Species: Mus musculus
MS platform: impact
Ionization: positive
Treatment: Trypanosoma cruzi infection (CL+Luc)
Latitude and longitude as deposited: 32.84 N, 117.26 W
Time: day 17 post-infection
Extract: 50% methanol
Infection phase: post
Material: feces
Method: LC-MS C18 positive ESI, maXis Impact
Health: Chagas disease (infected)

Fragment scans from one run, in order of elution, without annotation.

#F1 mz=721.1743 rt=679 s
117.0958 (55), 175.1373 (45), 380.2479 (41), 389.2529 (36), 409.2702 (53), 431.2827 (49), 433.2803 (46), 438.2934 (62), 447.2917 (52), 460.3071 (41), 467.3088 (44), 496.3313 (61), 505.3371 (38), 518.3456 (52), 525.3525 (36), 547.3694 (38), 563.3847 (48), 621.4219 (46), 679.4570 (50), 701.4800 (100), 701.8163 (90), 702.1506 (56)

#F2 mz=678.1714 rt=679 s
117.0966 (33), 175.1382 (22), 233.1791 (15), 313.1998 (16), 380.2487 (38), 389.2535 (33), 409.2686 (42), 438.2894 (46), 438.7924 (25), 447.2944 (40), 467.3109 (41), 467.8118 (22), 496.3322 (33), 505.3358 (31), 525.3534 (33), 563.3735 (21), 621.4200 (22), 674.4482 (19), 674.7012 (88), 674.9519 (100), 675.2037 (61), 675.4524 (45)

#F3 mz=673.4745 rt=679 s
87.0499 (77), 108.0917 (92), 115.0811 (39), 117.0964 (87), 137.1121 (47), 157.1258 (58), 175.1379 (100), 233.1791 (45), 389.2543 (73), 447.2946 (77), 496.3267 (34), 497.3218 (37), 505.3345 (93), 541.3497 (37), 563.3771 (80), 621.4208 (82), 669.9415 (50), 670.2038 (50), 670.4494 (62), 670.6934 (40), 670.9537 (47), 671.4485 (45)

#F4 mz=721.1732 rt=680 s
117.0959 (4), 389.2549 (3), 409.2692 (3), 431.2815 (4), 433.2770 (3), 438.2892 (4), 447.2947 (3), 460.3037 (3), 467.3100 (3), 489.3221 (4), 491.3231 (3), 496.3334 (3), 505.3376 (3), 518.3463 (2), 547.3629 (3), 563.3773 (4), 665.4446 (2), 679.4620 (3), 701.4788 (3), 701.8147 (4), 702.1449 (3), 721.1624 (100)

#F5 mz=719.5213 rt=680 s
117.0960 (100), 175.1375 (70), 380.2458 (58), 402.2634 (68), 409.2687 (69), 431.2854 (90), 438.2908 (69), 447.2926 (77), 460.3047 (86), 467.3120 (92), 489.3229 (67), 491.3225 (71), 496.3340 (88), 505.3339 (82), 563.3775 (62), 607.3985 (57), 621.4188 (64), 665.4398 (67), 679.4579 (70), 716.1575 (70), 716.4918 (90), 716.8217 (73)

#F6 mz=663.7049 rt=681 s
117.0975 (100), 226.9547 (68), 403.2487 (68), 424.2738 (53), 461.2895 (93), 489.3203 (60), 490.3099 (72), 504.3289 (86), 512.3301 (76), 512.8376 (66), 519.3294 (54), 526.3408 (95), 540.3510 (83), 548.3539 (53), 555.3633 (93), 562.3718 (59), 569.8836 (63), 570.3701 (59), 577.3773 (59), 637.4176 (59), 660.1919 (73), 660.6996 (59)

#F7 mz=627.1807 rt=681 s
99.0845 (3), 117.0956 (3), 158.9702 (3), 338.2017 (3), 360.2115 (3), 389.2491 (4), 409.2710 (6), 409.7716 (3), 431.2773 (3), 438.2831 (3), 447.2873 (6), 467.3069 (6), 467.8243 (3), 496.3308 (6), 525.3525 (8), 534.3394 (3), 554.3713 (4), 563.3616 (5), 581.3566 (3), 583.3958 (3), 592.3787 (3), 627.1713 (100)

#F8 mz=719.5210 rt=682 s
117.0962 (82), 157.1270 (67), 175.1369 (57), 380.2470 (56), 389.2552 (73), 402.2624 (68), 409.2695 (72), 431.2833 (66), 433.2793 (75), 438.2924 (100), 447.2939 (69), 460.3050 (73), 467.3115 (63), 489.3262 (81), 496.3304 (63), 505.3381 (65), 518.3436 (58), 549.3621 (66), 621.4189 (78), 665.4479 (63), 679.4572 (78), 716.4841 (57)

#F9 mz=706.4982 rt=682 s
117.0951 (18), 380.2474 (15), 389.2531 (18), 409.2674 (25), 438.2898 (22), 438.7894 (13), 447.2957 (26), 467.3108 (24), 496.3324 (16), 505.3354 (19), 525.3528 (15), 563.3771 (17), 621.4193 (19), 679.4595 (20), 686.8049 (96), 687.1404 (100), 687.4728 (55), 687.8110 (22), 702.9739 (18), 703.2259 (25), 703.4766 (31), 703.7294 (18)

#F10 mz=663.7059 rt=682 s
115.0814 (73), 117.0960 (100), 133.0915 (92), 157.1250 (69), 175.1347 (78), 226.9568 (69), 403.2553 (80), 410.2630 (69), 425.2617 (83), 446.2904 (74), 453.2887 (81), 461.2968 (73), 468.2967 (70), 482.3133 (93), 490.3151 (100), 497.3170 (95), 504.3323 (81), 505.3314 (71), 519.3333 (70), 533.3481 (84), 541.3578 (77), 635.4191 (75)

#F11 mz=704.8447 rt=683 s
380.2501 (15), 389.2521 (16), 409.2683 (17), 438.2912 (26), 447.2964 (27), 467.3111 (25), 467.8113 (16), 496.3310 (17), 505.3352 (22), 525.3503 (15), 621.4175 (21), 679.4590 (24), 686.8021 (42), 687.1376 (38), 687.4717 (16), 701.4797 (62), 701.8154 (100), 702.1475 (51), 702.4819 (26), 702.8201 (15), 702.9763 (27), 703.2286 (32)

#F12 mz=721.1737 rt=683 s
117.0967 (78), 373.2413 (61), 375.2375 (70), 380.2490 (67), 389.2529 (72), 402.2628 (71), 409.2732 (77), 431.2829 (93), 433.2790 (87), 438.2906 (73), 447.2945 (100), 460.3038 (96), 467.3099 (73), 489.3248 (82), 491.3199 (65), 496.3308 (79), 505.3322 (73), 518.3444 (70), 547.3650 (66), 621.4191 (69), 665.4456 (62), 679.4649 (66)

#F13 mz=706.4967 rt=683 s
175.1371 (26), 380.2497 (44), 389.2544 (42), 409.2682 (45), 438.2893 (64), 438.7927 (39), 447.2936 (61), 467.3116 (49), 467.8159 (38), 496.3320 (57), 505.3331 (40), 525.3519 (35), 554.3766 (35), 563.3780 (44), 621.4169 (45), 679.4588 (53), 686.8026 (83), 687.1371 (100), 687.4707 (41), 703.2257 (42), 703.4786 (49), 703.7260 (28)

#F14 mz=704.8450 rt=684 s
175.1378 (26), 380.2473 (30), 389.2516 (28), 409.2697 (45), 438.2916 (43), 438.7939 (26), 447.2941 (51), 467.3130 (44), 496.3315 (26), 505.3392 (39), 525.3541 (30), 563.3768 (37), 621.4201 (35), 679.4592 (41), 686.8066 (43), 687.1385 (39), 701.4797 (61), 701.8138 (100), 702.1484 (71), 702.4844 (25), 702.9710 (29), 703.2269 (43)

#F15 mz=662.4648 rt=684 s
117.0941 (50), 133.0883 (58), 175.1371 (81), 417.2661 (66), 439.2835 (71), 453.3022 (61), 467.3058 (54), 475.3116 (100), 497.3187 (68), 511.3256 (52), 512.3353 (61), 518.8436 (70), 525.3546 (54), 534.3378 (53), 540.3511 (58), 540.8614 (52), 548.3632 (56), 562.3702 (56), 621.4028 (51), 659.4431 (92), 659.6818 (74), 660.4349 (54)

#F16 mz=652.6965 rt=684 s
115.0808 (2), 117.0962 (4), 133.0917 (3), 226.9532 (3), 359.2280 (3), 410.2587 (2), 417.2632 (3), 424.2770 (3), 432.2698 (3), 446.2868 (3), 447.2920 (4), 461.2939 (4), 483.3023 (3), 497.3228 (3), 504.8382 (4), 511.3383 (3), 518.3422 (3), 519.3360 (2), 548.3552 (3), 555.3585 (4), 649.4295 (4), 652.6874 (100)

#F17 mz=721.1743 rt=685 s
117.0955 (74), 175.1371 (58), 380.2492 (61), 389.2512 (64), 402.2601 (74), 409.2689 (66), 431.2824 (99), 433.2757 (73), 438.2901 (95), 447.2935 (90), 460.3008 (84), 467.3101 (79), 489.3220 (100), 491.3206 (60), 496.3294 (67), 505.3351 (57), 518.3428 (69), 525.3516 (53), 547.3631 (64), 563.3759 (61), 621.4162 (69), 679.4592 (75)

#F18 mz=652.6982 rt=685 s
133.0914 (97), 151.0901 (75), 175.1360 (62), 389.2467 (59), 403.2546 (85), 410.2576 (73), 417.2704 (94), 419.2621 (80), 424.2689 (75), 468.2998 (63), 482.3226 (96), 490.3118 (89), 497.3177 (69), 497.8230 (85), 511.3386 (72), 540.3553 (62), 541.3531 (60), 548.3569 (67), 554.3694 (61), 598.3980 (61), 637.4070 (60), 649.4269 (100)

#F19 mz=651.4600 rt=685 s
117.0965 (45), 175.1382 (47), 388.2487 (45), 410.2552 (65), 424.2739 (45), 438.2929 (41), 453.2983 (70), 475.3074 (57), 482.3123 (48), 489.3209 (40), 511.3412 (47), 519.3357 (46), 540.3587 (43), 548.3649 (47), 584.3885 (62), 606.3957 (43), 648.1045 (52), 648.4260 (86), 648.9299 (55), 649.1837 (74), 649.4315 (100), 649.9399 (41)

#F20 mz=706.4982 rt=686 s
117.0963 (44), 175.1367 (38), 186.1283 (31), 380.2499 (62), 389.2521 (60), 409.2696 (82), 409.7704 (42), 438.2902 (89), 438.7915 (43), 447.2940 (91), 467.3103 (100), 467.8133 (44), 496.3318 (73), 496.8333 (32), 505.3361 (62), 525.3542 (62), 525.8530 (31), 554.3755 (41), 563.3762 (66), 621.4171 (68), 679.4610 (74), 680.4632 (39)

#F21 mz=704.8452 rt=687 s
117.0959 (53), 175.1378 (40), 186.1284 (41), 351.2274 (37), 380.2476 (68), 389.2529 (73), 409.2678 (76), 438.2883 (100), 438.7922 (47), 447.2936 (91), 467.3110 (86), 467.8118 (48), 496.3299 (73), 496.8295 (37), 505.3367 (69), 525.3526 (73), 554.3729 (37), 563.3777 (73), 621.4213 (73), 679.4606 (87), 701.8159 (37), 703.2251 (36)

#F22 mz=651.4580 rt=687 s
117.0961 (70), 177.1159 (67), 381.2372 (72), 402.2634 (61), 431.2798 (71), 453.2929 (68), 461.2911 (74), 482.3147 (63), 497.3227 (66), 504.3294 (69), 519.3254 (100), 526.3377 (73), 533.3542 (69), 562.3732 (74), 584.3863 (65), 606.3953 (62), 648.4290 (85), 648.6830 (68), 648.9276 (78), 649.1821 (73), 649.4347 (78), 649.6831 (61)

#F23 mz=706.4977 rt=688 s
117.0961 (54), 175.1370 (38), 186.1287 (42), 380.2490 (80), 380.7491 (36), 389.2523 (73), 409.2692 (89), 438.2913 (100), 438.7925 (51), 447.2943 (89), 467.3114 (93), 467.8142 (54), 496.3321 (92), 496.8333 (40), 505.3368 (72), 525.3526 (65), 525.8564 (42), 554.3751 (45), 563.3766 (64), 621.4204 (77), 679.4609 (85), 680.4620 (37)

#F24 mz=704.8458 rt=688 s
117.0957 (56), 175.1375 (44), 186.1288 (35), 351.2290 (34), 380.2485 (76), 389.2535 (78), 409.2690 (82), 409.7707 (42), 438.2905 (100), 438.7933 (52), 447.2947 (95), 467.3113 (98), 467.8136 (44), 496.3318 (78), 496.8354 (41), 505.3376 (88), 525.3544 (64), 554.3745 (53), 563.3778 (71), 621.4196 (79), 679.4607 (90), 680.4638 (34)

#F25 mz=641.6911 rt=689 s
117.0944 (84), 366.2325 (82), 373.2387 (90), 381.2356 (90), 395.2523 (90), 409.2711 (74), 417.2636 (70), 424.7792 (89), 431.2818 (95), 446.2866 (85), 447.2915 (100), 453.2986 (73), 482.3176 (89), 483.3026 (71), 489.3220 (73), 496.3273 (83), 511.3367 (75), 525.3575 (76), 548.3569 (91), 562.3708 (81), 627.4236 (87), 638.4265 (80)

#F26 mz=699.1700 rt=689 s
115.0807 (35), 117.0958 (81), 175.1374 (52), 186.1299 (42), 233.1782 (34), 351.2267 (32), 380.2486 (66), 389.2523 (73), 409.2689 (87), 438.2903 (91), 438.7909 (36), 447.2942 (100), 467.3114 (73), 467.8134 (31), 496.3311 (79), 496.8341 (32), 505.3371 (77), 525.3538 (55), 554.3744 (40), 563.3785 (62), 621.4204 (55), 679.4617 (47)

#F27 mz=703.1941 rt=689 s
117.0963 (52), 175.1365 (39), 380.2495 (60), 389.2529 (63), 409.2698 (89), 409.7720 (43), 438.2905 (100), 438.7932 (45), 447.2945 (97), 467.3126 (87), 467.8120 (49), 496.3310 (84), 496.8352 (48), 505.3369 (73), 525.3521 (53), 525.8537 (45), 554.3746 (43), 563.3782 (73), 621.4199 (67), 679.4617 (75), 700.2177 (45), 700.4703 (46)

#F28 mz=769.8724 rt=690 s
117.0956 (44), 157.1282 (50), 175.1376 (48), 409.2700 (60), 417.2690 (61), 446.2851 (51), 447.2955 (56), 467.3126 (64), 475.3112 (54), 496.3318 (47), 504.3331 (48), 504.8329 (46), 505.3298 (44), 533.3511 (65), 679.4592 (62), 706.1541 (80), 706.4847 (63), 720.8272 (89), 721.1642 (100), 721.5026 (52), 737.5082 (47), 753.4980 (50)

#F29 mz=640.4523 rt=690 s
133.0912 (59), 380.2501 (90), 424.7796 (56), 431.2827 (80), 432.2661 (61), 433.2738 (51), 438.2850 (66), 453.3001 (100), 461.2880 (63), 467.3079 (57), 482.3161 (98), 496.3305 (52), 504.3358 (58), 511.3331 (63), 526.3533 (70), 540.3592 (53), 546.3616 (49), 555.3714 (81), 569.3723 (52), 584.8867 (50), 637.6739 (55), 638.1775 (61)

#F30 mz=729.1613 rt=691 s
706.1523 (92), 706.4852 (100), 706.8230 (65), 707.1551 (38), 707.4907 (16), 707.8285 (4), 725.4958 (5), 726.1564 (4), 726.4952 (4)

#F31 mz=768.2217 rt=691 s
99.0852 (56), 117.0964 (83), 175.1368 (87), 388.2500 (58), 409.2721 (83), 417.7676 (55), 446.2878 (62), 447.2974 (60), 467.3131 (74), 475.3076 (62), 504.3234 (75), 505.3355 (58), 533.3525 (59), 562.3699 (63), 591.3925 (57), 621.4139 (52), 679.4653 (54), 706.1542 (55), 706.4872 (53), 720.8300 (80), 721.1667 (98), 721.4973 (100)

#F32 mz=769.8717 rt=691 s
99.0861 (3), 117.0962 (3), 175.1377 (2), 389.2519 (2), 409.2689 (2), 417.2659 (2), 438.2918 (2), 446.2899 (3), 447.2941 (2), 467.3114 (3), 475.3093 (3), 496.3346 (3), 504.3342 (3), 505.3362 (2), 563.3757 (2), 679.4628 (2), 706.4889 (3), 706.8260 (2), 720.8302 (2), 721.1660 (3), 721.4963 (2), 769.8612 (100)

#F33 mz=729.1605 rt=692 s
706.1527 (83), 706.4880 (100), 706.8215 (70), 707.1563 (31), 707.4907 (14), 707.8237 (5), 725.4957 (5), 725.8336 (6), 726.1551 (5)

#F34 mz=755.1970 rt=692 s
99.0850 (20), 117.0958 (28), 175.1367 (24), 366.2338 (17), 395.2566 (16), 409.2688 (27), 438.2880 (18), 447.2946 (20), 453.2979 (24), 467.3131 (19), 482.3157 (23), 496.3322 (18), 505.3378 (19), 511.3398 (30), 563.3738 (19), 621.4188 (22), 679.4586 (20), 706.1540 (68), 706.4873 (100), 706.8218 (71), 707.1538 (26), 737.5115 (18)

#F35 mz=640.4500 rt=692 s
117.0959 (68), 351.2281 (55), 380.2508 (100), 425.2725 (68), 431.2786 (65), 439.2831 (67), 446.2857 (68), 447.2994 (57), 461.2981 (54), 467.3098 (72), 483.3061 (58), 489.3289 (94), 496.3351 (98), 505.3228 (79), 518.3450 (73), 540.3602 (89), 547.3655 (88), 548.3542 (55), 569.3735 (89), 607.4047 (63), 621.4142 (55), 638.1718 (71)

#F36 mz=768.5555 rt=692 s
117.0965 (100), 175.1375 (82), 375.2420 (47), 380.2473 (52), 405.2459 (48), 417.2643 (66), 438.2883 (53), 446.2833 (59), 447.2932 (47), 467.3101 (75), 475.3112 (74), 504.3340 (56), 505.3342 (54), 562.3735 (54), 563.3738 (64), 695.4557 (55), 706.1524 (65), 706.4818 (58), 720.8265 (60), 721.1647 (68), 737.5042 (64), 753.4952 (63)

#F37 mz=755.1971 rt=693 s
117.0949 (3), 175.1378 (2), 395.2571 (3), 409.2695 (4), 424.2766 (3), 438.2896 (3), 447.2967 (3), 453.2954 (4), 467.3163 (2), 467.8162 (2), 482.3156 (3), 505.3397 (3), 511.3376 (4), 525.3553 (2), 535.3495 (2), 540.3628 (3), 679.4607 (3), 706.1602 (8), 706.4901 (9), 706.8212 (6), 737.5067 (3), 755.1874 (100)

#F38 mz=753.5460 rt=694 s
117.0977 (30), 395.2567 (40), 424.2774 (33), 438.2914 (33), 438.7954 (25), 447.2969 (32), 453.2971 (23), 467.3105 (30), 482.3177 (23), 496.3347 (29), 505.3334 (21), 511.3344 (28), 540.3597 (25), 563.3822 (24), 621.4191 (26), 706.1544 (100), 706.4912 (88), 706.8211 (65), 707.1639 (36), 709.4752 (27), 737.5049 (30), 750.5111 (33)

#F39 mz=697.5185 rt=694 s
117.0965 (46), 175.1378 (41), 351.2294 (39), 380.2495 (58), 389.2548 (66), 409.2710 (100), 409.7746 (35), 438.2912 (92), 438.7934 (40), 447.2981 (78), 467.3143 (84), 467.8162 (51), 496.3328 (72), 496.8380 (38), 505.3367 (46), 525.3544 (66), 525.8527 (35), 554.3740 (35), 563.3807 (32), 583.4009 (34), 621.4205 (42), 695.2278 (32)

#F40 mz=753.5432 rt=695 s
117.0967 (29), 175.1374 (38), 389.2544 (32), 395.2546 (26), 409.2698 (27), 419.2617 (27), 424.2750 (29), 438.2915 (37), 447.2936 (36), 453.2938 (31), 467.3098 (36), 477.3029 (27), 482.3144 (47), 496.3273 (26), 505.3409 (27), 511.3363 (39), 706.1532 (86), 706.4878 (100), 706.8176 (50), 707.1559 (30), 709.4736 (25), 737.4987 (41)

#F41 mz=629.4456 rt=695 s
117.0947 (77), 226.9541 (72), 367.2245 (66), 380.2534 (99), 402.2545 (55), 409.2701 (100), 417.2709 (62), 431.2790 (83), 433.2759 (61), 438.2886 (92), 446.2894 (55), 447.2886 (71), 460.3000 (65), 461.2988 (64), 496.3265 (88), 496.8358 (88), 505.3433 (67), 518.8364 (54), 525.3496 (70), 547.8675 (70), 554.3671 (62), 626.6630 (65)

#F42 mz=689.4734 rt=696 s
108.0913 (22), 117.0939 (34), 157.1264 (23), 175.1373 (22), 233.1765 (20), 389.2548 (17), 409.2684 (15), 424.2727 (15), 431.2806 (14), 432.2689 (15), 447.3014 (28), 490.3134 (24), 497.3234 (15), 563.3710 (22), 621.4178 (22), 657.4351 (15), 679.4528 (15), 685.9539 (16), 686.4613 (17), 686.8065 (100), 687.1333 (89), 687.4737 (58)

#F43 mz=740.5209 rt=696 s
117.0963 (58), 380.2508 (50), 389.2557 (49), 409.2705 (78), 431.2808 (86), 438.2951 (64), 447.2954 (59), 460.3053 (49), 467.3113 (73), 489.3228 (45), 496.3314 (54), 505.3330 (50), 518.3429 (68), 547.3636 (47), 665.4461 (56), 679.4600 (47), 720.8316 (100), 721.1617 (94), 721.4943 (58), 721.8345 (52), 723.4874 (55), 737.4991 (80)

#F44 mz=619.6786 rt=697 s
117.0975 (2), 133.0898 (2), 151.0843 (2), 255.1613 (2), 345.2144 (2), 380.2490 (3), 438.2901 (5), 447.2903 (3), 460.3016 (2), 461.2971 (2), 468.2976 (2), 490.3078 (2), 504.3279 (2), 525.8540 (2), 540.0073 (2), 598.3960 (2), 617.4048 (9), 617.9113 (3), 619.6694 (100)

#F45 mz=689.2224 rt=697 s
87.0495 (23), 108.0923 (20), 117.0963 (42), 157.1270 (20), 388.2479 (18), 417.2668 (19), 438.2915 (18), 446.2855 (21), 447.2982 (28), 496.3438 (18), 505.3332 (23), 554.3769 (18), 563.3793 (22), 577.3713 (23), 591.3979 (17), 621.4118 (23), 670.4542 (31), 686.1262 (24), 686.4622 (19), 686.8032 (100), 687.1387 (96), 687.4734 (95)

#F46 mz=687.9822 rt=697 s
99.0855 (90), 115.0789 (56), 117.0944 (75), 144.0830 (49), 175.1374 (97), 186.1281 (47), 313.2002 (51), 403.2529 (52), 438.2869 (59), 447.2884 (53), 497.3233 (48), 526.3420 (60), 540.3617 (57), 555.3647 (55), 563.3735 (81), 667.4444 (100), 667.6955 (66), 670.4539 (48), 685.2000 (53), 685.4658 (73), 686.1203 (64), 686.4578 (83)

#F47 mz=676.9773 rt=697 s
175.1359 (45), 389.2499 (42), 409.2676 (41), 439.2738 (38), 446.2847 (41), 463.2940 (32), 468.2962 (34), 497.3177 (40), 497.8212 (40), 525.3533 (39), 526.3445 (37), 533.3441 (51), 548.3568 (38), 555.3652 (42), 562.3689 (35), 613.4105 (41), 673.9454 (33), 674.4563 (70), 674.7057 (100), 674.9491 (65), 675.1920 (51), 675.4515 (32)

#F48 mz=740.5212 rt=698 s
117.0962 (5), 380.2511 (3), 389.2544 (2), 402.2604 (2), 409.2693 (3), 431.2855 (5), 433.2799 (3), 438.2874 (4), 447.2978 (3), 460.3067 (4), 467.3109 (4), 467.8129 (3), 489.3259 (2), 491.3203 (3), 496.3333 (4), 505.3329 (3), 518.3428 (3), 525.3529 (3), 549.3661 (3), 563.3813 (3), 737.5009 (4), 740.5104 (100)

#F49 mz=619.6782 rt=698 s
175.1378 (41), 226.9576 (45), 371.2401 (44), 380.2507 (50), 389.2552 (54), 432.2729 (40), 438.2891 (100), 447.2923 (46), 461.2963 (69), 467.3134 (65), 468.3127 (45), 475.8116 (45), 489.3383 (42), 490.3196 (59), 525.3610 (42), 525.8550 (59), 548.3546 (69), 554.3763 (54), 573.3726 (69), 577.3805 (58), 617.4089 (66), 617.9139 (72)

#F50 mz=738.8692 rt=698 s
99.0859 (58), 117.0961 (87), 175.1361 (56), 380.2497 (58), 389.2560 (47), 402.2653 (50), 431.2829 (100), 438.2912 (95), 447.2940 (60), 460.3001 (60), 467.3106 (77), 489.8278 (51), 491.3198 (54), 496.3311 (60), 518.3442 (56), 665.4438 (57), 679.4622 (61), 735.8402 (63), 736.4986 (75), 736.7380 (49), 736.9983 (73), 737.2434 (61)

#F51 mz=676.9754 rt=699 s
117.0968 (38), 133.0900 (44), 157.1290 (33), 389.2523 (55), 438.2888 (47), 454.2924 (35), 467.3096 (45), 504.3204 (49), 519.3344 (36), 525.3545 (34), 526.3429 (48), 533.3455 (49), 562.3726 (51), 613.9166 (36), 623.4049 (35), 651.4345 (37), 656.4363 (34), 657.4299 (34), 674.4542 (52), 674.7011 (100), 674.9511 (48), 675.4551 (61)

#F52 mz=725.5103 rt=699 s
186.1275 (4), 389.2544 (5), 409.2694 (5), 438.2913 (7), 447.2930 (5), 467.3119 (5), 496.8290 (4), 505.3360 (4), 525.3541 (4), 525.8542 (4), 621.4218 (5), 679.4633 (5), 706.1529 (45), 706.4860 (48), 706.8208 (26), 707.1556 (13), 707.4869 (5), 721.8303 (10), 722.1685 (4), 722.2390 (4), 722.4933 (4), 725.4995 (100)

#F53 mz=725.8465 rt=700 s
117.0957 (18), 186.1266 (11), 380.2488 (21), 389.2532 (11), 409.2667 (25), 409.7711 (10), 438.2909 (26), 438.7904 (12), 447.2947 (23), 467.3135 (19), 467.8138 (14), 496.3342 (16), 505.3358 (14), 525.3518 (11), 563.3768 (14), 583.3894 (11), 621.4217 (14), 679.4606 (14), 706.1518 (86), 706.4875 (100), 706.8215 (51), 707.1527 (26)

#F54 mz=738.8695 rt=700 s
175.1372 (51), 380.2488 (47), 389.2524 (59), 402.2615 (73), 431.2845 (62), 438.2944 (56), 447.2936 (48), 460.3044 (86), 467.3109 (59), 467.8114 (48), 489.3207 (89), 491.3180 (62), 496.3326 (48), 518.3453 (66), 547.3639 (52), 563.3797 (47), 621.4177 (57), 679.4565 (67), 735.8346 (50), 736.4930 (78), 736.7383 (69), 736.9927 (100)

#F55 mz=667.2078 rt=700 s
87.0494 (53), 133.0906 (53), 175.1370 (42), 226.9548 (96), 388.2464 (67), 409.2682 (44), 417.2663 (68), 424.2758 (43), 438.2879 (58), 461.3029 (41), 468.3055 (40), 475.3111 (43), 504.3257 (44), 511.3406 (50), 548.3535 (42), 555.8649 (41), 591.3885 (43), 652.4252 (45), 652.6808 (45), 663.6955 (94), 663.9410 (100), 664.1894 (56)

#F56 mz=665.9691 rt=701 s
117.0946 (27), 133.0904 (30), 158.9692 (26), 226.9541 (48), 381.2411 (24), 388.2430 (23), 403.2517 (31), 424.2747 (46), 439.2751 (33), 468.2989 (27), 475.3073 (26), 504.3235 (28), 548.3578 (24), 562.8718 (25), 570.3743 (27), 637.4120 (26), 663.1899 (41), 663.4417 (86), 663.6949 (100), 663.9482 (56), 664.1951 (28), 664.4530 (40)

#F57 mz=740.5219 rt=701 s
117.0955 (55), 186.1274 (47), 380.2470 (67), 402.2631 (58), 409.2689 (100), 431.2816 (95), 433.2791 (53), 438.2897 (73), 447.2952 (61), 460.3022 (82), 460.8048 (48), 467.3099 (80), 489.3235 (78), 496.3283 (80), 505.3347 (49), 518.3457 (61), 525.3507 (49), 563.3745 (48), 621.4182 (45), 679.4617 (54), 723.4877 (62), 737.4992 (75)

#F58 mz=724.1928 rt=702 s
117.0963 (41), 175.1360 (29), 380.2472 (47), 389.2515 (40), 409.2699 (45), 438.2908 (47), 438.7914 (33), 447.2934 (60), 467.3088 (56), 467.8142 (29), 496.3320 (69), 505.3361 (46), 525.3513 (48), 563.3754 (36), 621.4184 (47), 679.4585 (55), 706.1534 (81), 706.4860 (65), 720.8279 (80), 721.1627 (100), 721.4944 (73), 721.8287 (35)

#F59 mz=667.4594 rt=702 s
175.1388 (46), 226.9550 (67), 316.1920 (48), 359.2269 (61), 403.2594 (66), 417.2693 (71), 424.2761 (49), 439.2794 (54), 446.2867 (100), 454.2898 (44), 467.3023 (46), 482.3228 (50), 504.3265 (67), 505.3381 (55), 511.3393 (59), 533.3456 (54), 541.3622 (47), 562.8741 (44), 591.3882 (66), 598.4012 (44), 653.4044 (52), 664.4401 (57)

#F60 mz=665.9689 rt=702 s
117.0954 (39), 133.0900 (48), 158.9674 (45), 226.9537 (85), 366.2307 (34), 405.2484 (38), 424.2702 (36), 454.2908 (45), 461.3006 (39), 475.3121 (70), 504.3285 (43), 511.3303 (63), 525.3478 (38), 533.3449 (36), 563.3753 (37), 569.3749 (35), 577.3805 (38), 662.9454 (42), 663.4403 (100), 663.6898 (80), 663.9473 (50), 664.1938 (35)

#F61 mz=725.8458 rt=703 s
117.0962 (3), 380.2474 (3), 389.2522 (3), 409.2697 (5), 409.7723 (2), 438.2920 (5), 438.7923 (3), 447.2951 (5), 467.3124 (6), 467.8115 (3), 496.3320 (5), 496.8334 (3), 505.3365 (4), 525.3542 (3), 554.3743 (3), 563.3778 (4), 621.4200 (4), 679.4605 (4), 706.1549 (4), 706.4872 (5), 706.8220 (3), 725.8352 (100)

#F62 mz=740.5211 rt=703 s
117.0963 (3), 380.2506 (2), 402.2617 (2), 409.2709 (2), 431.2835 (3), 433.2805 (2), 438.2892 (3), 447.2935 (2), 460.3040 (3), 460.8052 (2), 467.3099 (3), 467.8112 (2), 489.3245 (3), 489.8265 (2), 496.3340 (3), 505.3387 (2), 518.3464 (3), 679.4646 (2), 723.4879 (2), 736.9950 (2), 737.5022 (3), 740.5103 (100)

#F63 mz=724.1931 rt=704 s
117.0962 (53), 175.1374 (36), 186.1282 (40), 380.2502 (51), 389.2536 (60), 409.2702 (68), 409.7720 (41), 438.2907 (100), 438.7937 (46), 447.2946 (83), 467.3135 (81), 467.8116 (39), 496.3334 (80), 496.8339 (45), 505.3359 (78), 525.3576 (64), 563.3815 (48), 621.4195 (56), 679.4620 (75), 706.1515 (43), 721.1581 (52), 721.4957 (41)
